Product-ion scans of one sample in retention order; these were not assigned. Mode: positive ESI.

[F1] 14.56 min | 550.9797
strong (>30%): 298.373
medium (5-30%): 296.300 297.247 299.339 507.285
weak (<5%): 439.336 491.466 532.192

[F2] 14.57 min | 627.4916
strong (>30%): 335.206 609.377 611.399
medium (5-30%): 315.131 317.165 318.231 333.123 334.220 336.252 337.265 415.160 593.409 608.310 610.318
weak (<5%): 194.955 315.356 316.219 347.135 441.263 535.335 570.192 572.365 586.183

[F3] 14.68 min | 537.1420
strong (>30%): 255.100 491.434
medium (5-30%): 197.112 256.083 374.244 433.293 434.322 492.335 493.378 520.420 535.259
weak (<5%): 213.031 239.078 256.272 306.106 375.260 477.234 478.581 479.421 490.397 519.226 527.381

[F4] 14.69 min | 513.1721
strong (>30%): 255.118 511.354
medium (5-30%): 144.990 213.014 217.032 231.116 256.112 264.960 313.195 314.984 327.096 355.235 413.061 413.980 425.329 437.928 439.928 457.351 458.171 468.310 477.122 477.436 489.965 493.247 494.222 495.219 496.234 505.803

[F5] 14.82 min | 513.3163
strong (>30%): 255.120 256.198 327.189 458.103 495.353 511.395
medium (5-30%): 233.095 283.198 286.190 313.163 314.970 317.143 328.139 333.150 413.227 429.225 455.264 459.174 468.239 469.275 471.234 472.275 477.299 478.383 493.340 495.011 496.317 497.411

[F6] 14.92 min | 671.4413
strong (>30%): 317.204 335.233 391.206 653.384 654.456 669.389
medium (5-30%): 318.134 333.249 336.270 377.224 392.267 427.229 429.160 438.178 445.226 505.244 557.349 558.215 651.374 669.932
weak (<5%): 315.110 371.249 372.179 422.433 489.291 555.422 655.468 668.507

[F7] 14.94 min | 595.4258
strong (>30%): 313.177 315.151
medium (5-30%): 255.104 256.129 271.093 314.181 316.189 317.200 577.197 593.398
weak (<5%): 273.100 309.377 319.156 337.137 496.488 509.156 575.527 576.377

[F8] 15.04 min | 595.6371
strong (>30%): 313.168
medium (5-30%): 255.129 271.124 314.100 315.228
weak (<5%): 213.107 256.186

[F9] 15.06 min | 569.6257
strong (>30%): 289.111 313.185 317.226
medium (5-30%): 255.150 271.063 291.160 318.143 327.063 371.218 372.192 523.299 535.323 551.379 553.274
weak (<5%): 220.969 284.252 290.112 314.168 342.330 492.553 495.272 499.428 508.286 511.308 551.160 552.180 552.473 553.452

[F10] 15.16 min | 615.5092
strong (>30%): 317.201 335.179
medium (5-30%): 318.203 336.170 597.350 598.403

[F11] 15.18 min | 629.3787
strong (>30%): 349.195 350.230 611.357 627.392
medium (5-30%): 317.189 333.334 335.200 351.144 371.223 372.167 415.239 590.382 609.483 610.399 612.323 613.353
weak (<5%): 313.040 318.189 319.254 329.111 337.265 361.170 372.928 375.174 416.181 515.278 568.506 595.302

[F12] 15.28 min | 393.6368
strong (>30%): 268.165 269.177
medium (5-30%): 199.147 211.170 251.197 267.194 270.201 309.211 335.242 375.276
weak (<5%): 213.173 241.181 253.156 283.173 291.165 336.229

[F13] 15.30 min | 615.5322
strong (>30%): 317.227 335.198
medium (5-30%): 318.207 336.240 361.172 363.300 415.182 597.401 598.418
weak (<5%): 303.130 319.229 333.148 337.185 502.296 599.300 613.258

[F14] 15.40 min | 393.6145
strong (>30%): 268.149 269.153
medium (5-30%): 199.139 211.137 225.141 251.181 267.167 270.142 283.188 335.216 375.293
weak (<5%): 173.163 185.175 213.121 227.145 241.115 249.147 253.133 265.131 309.186 323.184 336.252

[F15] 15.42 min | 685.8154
strong (>30%): 355.147 355.371 403.397 428.928 432.053 515.397 599.707 601.335 607.522 619.022 641.335 643.493 666.279 667.428 669.242
medium (5-30%): 266.147 351.303 357.116 430.087 441.459 499.241 503.272 605.272 638.897 665.356 676.299 683.336 683.500

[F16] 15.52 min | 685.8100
strong (>30%): 329.180 361.169 414.179 429.140 436.368 587.137 612.297 640.073 669.429 683.403
medium (5-30%): 377.147 387.303 413.142 429.377 429.664 489.318 611.287 613.446 617.303 622.280 638.493 640.433 647.397 648.328 651.385 666.448 669.143 674.655

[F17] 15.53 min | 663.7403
strong (>30%): 551.263 607.301 608.237
medium (5-30%): 495.246 496.295 552.274 553.274
weak (<5%): 549.298 601.363 609.314

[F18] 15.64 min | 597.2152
strong (>30%): 595.428
medium (5-30%): 313.134 315.162 317.206
weak (<5%): 318.166

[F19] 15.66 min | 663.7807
strong (>30%): 551.268 607.299 608.291
medium (5-30%): 495.237 552.274 607.974 609.318 661.447
weak (<5%): 496.237 543.282 617.428 644.381 647.372

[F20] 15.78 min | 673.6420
strong (>30%): 655.479
medium (5-30%): 317.194 335.211 656.538 657.429
weak (<5%): 391.172 654.434

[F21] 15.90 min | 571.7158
strong (>30%): 317.194
medium (5-30%): 289.131 318.227 371.185 553.263
weak (<5%): 235.159 555.219

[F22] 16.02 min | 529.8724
strong (>30%): 317.204 493.417 511.375
medium (5-30%): 249.192 311.163 315.188 316.190 318.132 335.191 349.051 359.147 364.313 380.834 395.288 396.189 430.219 435.294 441.376 467.366 475.303 485.084 494.428 495.175 509.773 510.340 512.376 513.250 528.323

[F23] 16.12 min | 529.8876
strong (>30%): 317.220 349.129 493.326 510.279 511.440 512.354 513.386
medium (5-30%): 163.175 252.288 255.185 315.195 316.244 318.184 319.122 327.040 328.196 335.088 339.131 395.227 415.253 417.181 431.210 473.291 483.203 484.262 485.285 506.894 528.364

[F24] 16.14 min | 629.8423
strong (>30%): 349.218
medium (5-30%): 350.227 611.375 612.337 613.434
weak (<5%): 415.260 595.453

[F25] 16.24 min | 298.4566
strong (>30%): 180.022 187.185 199.066 200.838 232.928 243.178 253.085 254.258 270.314 279.157
medium (5-30%): 137.084 141.115 151.022 170.085 200.022 212.085 219.052 223.210 234.896 238.932 241.056 256.959 257.897 261.241 278.171 281.149

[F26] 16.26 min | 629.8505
strong (>30%): 349.226
medium (5-30%): 317.243 350.252 415.196 611.316 612.375 613.261
weak (<5%): 331.169 595.437

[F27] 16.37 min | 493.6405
strong (>30%): 261.198 279.226 475.344 476.346
medium (5-30%): 243.215 262.191 280.239 381.222 474.705
weak (<5%): 244.141 313.018 382.173

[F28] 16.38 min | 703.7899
strong (>30%): 419.151 569.319 570.325
medium (5-30%): 263.037 420.136 435.244 571.216 590.291 685.468 701.479
weak (<5%): 243.147 285.051 328.866 377.223 391.167 405.294 431.116 433.366 439.244 447.315 475.397 528.178 564.272 587.241 635.088 673.491

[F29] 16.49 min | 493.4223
strong (>30%): 241.190 277.225 295.237 475.374
medium (5-30%): 147.125 167.168 193.139 217.199 231.145 243.205 259.194 261.232 278.206 279.210 296.218 381.257 473.344 474.472 476.235 476.520
weak (<5%): 137.109 161.127 199.109 242.252 260.205 270.320 280.237 382.199

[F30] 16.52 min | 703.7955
strong (>30%): 350.145 419.116 421.214 439.257 503.271 547.228 569.283 570.351 655.449 657.300 666.522 681.398 684.388 685.363 687.162 701.469
medium (5-30%): 263.011 353.098 420.142 451.250 504.263 519.197 568.519 577.287 645.322 683.572 687.547 701.718

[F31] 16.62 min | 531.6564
strong (>30%): 349.155 485.263 487.283 513.267 513.456 514.265 515.254 515.459
medium (5-30%): 192.178 209.031 251.841 264.053 265.178 287.049 308.054 317.121 317.362 331.324 335.269 362.972 407.116 459.156 474.370 484.654 496.351 497.223 512.422 516.157

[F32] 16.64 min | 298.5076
strong (>30%): 140.009 186.241 203.053 206.998 228.147 239.303 240.209 252.930 253.104 254.058 254.894 256.118 262.990 270.116 271.210 280.224
medium (5-30%): 199.866 268.240 296.303

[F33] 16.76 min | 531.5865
strong (>30%): 349.170 473.274 487.307 513.313 514.436 515.302 529.338
medium (5-30%): 305.101 317.200 320.040 350.089 360.179 361.209 362.736 371.236 400.405 403.187 413.315 458.328 459.246 471.201 484.350 485.290 499.319 508.334 510.330 512.302 516.293

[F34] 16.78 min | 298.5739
strong (>30%): 200.022 252.929 254.240 268.274 279.063 279.287 279.921 280.225 280.941 281.218 286.865 289.053
medium (5-30%): 175.147 177.991 255.241

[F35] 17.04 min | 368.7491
strong (>30%): 324.321
medium (5-30%): 239.198 267.152 283.053 323.111 325.356 351.196
weak (<5%): 111.056 156.929 161.057 189.147 198.988 219.272 255.991 268.117 291.991 309.090 313.240 349.209

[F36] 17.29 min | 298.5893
strong (>30%): 138.111 155.147 156.147 172.928 186.878 198.945 201.022 219.241 250.803 263.116 264.085 279.191 280.248 281.098
medium (5-30%): 133.084 141.147 145.084 158.085 204.866 243.227 252.053 252.803 255.114 282.262

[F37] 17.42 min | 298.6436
strong (>30%): 111.023 176.022 199.002 215.178 227.959 228.772 239.197 253.197 254.803 255.946 261.317 266.116 273.926 279.178 280.216 285.890
medium (5-30%): 137.049 160.020 186.178 252.758 255.184 274.772 281.991

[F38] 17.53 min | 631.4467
strong (>30%): 349.212
medium (5-30%): 350.253 607.485 611.442 613.420 614.380 629.401
weak (<5%): 264.225 331.124 585.507 612.422 619.379 620.325 631.441

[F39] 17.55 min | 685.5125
strong (>30%): 429.059 430.041
medium (5-30%): 355.017 356.058 357.006 358.915 361.186 431.029 666.589 667.503 680.600 681.558 683.384
weak (<5%): 362.796 375.988 393.280 432.017 515.350 637.385 639.278 640.244 667.801 668.643 669.460 673.472 675.741 676.348 681.140

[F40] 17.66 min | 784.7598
strong (>30%): 502.252 504.248 522.519 527.341 597.471 599.462 620.969 736.273 746.710 757.585 760.989 761.828 763.336 765.942 767.176 768.612 774.860 775.755 776.216 776.840 777.342 777.876 779.201 779.479 780.370 781.404 781.680 782.512

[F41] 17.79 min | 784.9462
strong (>30%): 522.562 599.460
medium (5-30%): 399.147 502.296 520.482 523.474 524.406 525.772 585.339 598.477 600.391 600.776 612.647 620.115 682.324 686.285 705.366 722.396 742.480 757.841 759.612 765.900 767.333 774.734 775.722 777.344 778.262 781.526

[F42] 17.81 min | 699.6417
strong (>30%): 357.252 429.248 430.292 681.413
medium (5-30%): 339.016 413.280 599.373 600.410 601.482 602.385 633.281 635.451 653.368 670.630 675.778 677.319 678.854 679.509 679.734 680.115 680.605 682.095 682.494 686.584 687.358 690.188 691.331 697.481

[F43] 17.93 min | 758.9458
strong (>30%): 573.457 575.436
medium (5-30%): 503.280 574.436 619.490 713.175 716.217 737.279 738.579 739.420 741.673 747.690 749.671 750.835 752.053 757.333
weak (<5%): 509.157 574.129 594.741 712.714 716.637 735.749 736.479 737.527 739.072 740.172 754.382 757.078

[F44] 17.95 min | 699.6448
strong (>30%): 429.288
medium (5-30%): 357.308 357.866 427.208 430.200 455.379 599.402 600.403 600.644 601.466 617.751 635.423 654.392 676.236 676.898 679.458 680.756 681.324 681.628 682.505 683.227 689.285 689.793 693.993 697.381
weak (<5%): 376.098 560.522 651.424

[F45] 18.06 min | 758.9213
strong (>30%): 575.477
medium (5-30%): 331.022 376.084 502.897 573.503 574.385 647.116 655.678 660.571 679.518 713.299 723.272 728.762 734.054 739.271 739.482 739.857 740.401 745.659 756.703 757.345
weak (<5%): 658.314 680.078 712.875 716.235 728.337 738.238 748.899

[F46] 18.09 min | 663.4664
strong (>30%): 551.255 607.273 608.280
medium (5-30%): 449.160 495.174 496.227 543.351 549.275 552.223 585.366 615.611 644.402 646.643 647.293 661.483
weak (<5%): 336.125 437.678 544.425 558.836 560.045 589.565 600.620 606.834 634.481 639.946 645.222 645.557 661.710

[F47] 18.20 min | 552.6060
strong (>30%): 361.907
medium (5-30%): 359.934 362.873 455.185 471.669 472.847 473.294 474.344 490.158 490.426 490.756 491.053 491.688 492.122 492.536 494.403 494.889 522.656 523.090 523.677
weak (<5%): 471.395 472.424 475.836 492.877 493.464 495.300 521.122 522.052

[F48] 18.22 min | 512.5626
strong (>30%): 436.267 471.712 473.142 473.518 475.371 484.745 485.419 485.838 486.449 486.785 487.583 488.107 488.707 490.198 490.685 491.080 492.056 492.593 492.896 493.355 493.885 494.751 495.482 496.160 497.172 504.594 507.202 510.727

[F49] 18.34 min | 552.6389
strong (>30%): 361.913
medium (5-30%): 359.903 362.918 471.663 472.533 473.153 473.662 474.282 474.960 490.224 490.963 491.380 491.741 492.248 492.825 493.122 493.390 494.036 494.719 495.094 496.119 522.705 523.403 523.687 524.045 550.676
weak (<5%): 475.776 489.271

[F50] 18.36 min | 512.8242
strong (>30%): 455.194 471.665 472.788 473.399 474.905 476.410 484.730 485.959 486.341 489.688 490.745 491.238 491.514 492.056 492.734 492.978 493.421 493.969 494.434 494.849 502.683 503.405 504.288 504.724 505.324 510.020 510.361 510.720

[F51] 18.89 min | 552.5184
strong (>30%): 361.890
medium (5-30%): 359.874 362.887 473.133 474.698 490.544 490.838 491.158 491.440 491.819 492.425 492.913 493.301 493.709 493.943 494.342 494.601 495.059 495.490 496.085 497.506 520.767 522.591 522.842 523.387 523.630 524.201
weak (<5%): 473.926

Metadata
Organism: Fungi
Mass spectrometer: amaZon X
Preparation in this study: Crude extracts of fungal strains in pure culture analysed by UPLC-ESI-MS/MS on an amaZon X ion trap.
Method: UPLC-ESI-MS/MS, amaZon X
Setting: root endosphere isolate
Material: crude extract of pure fungal culture
Dataset: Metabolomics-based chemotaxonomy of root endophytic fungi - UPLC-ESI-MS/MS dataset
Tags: Endophytes, Fungi
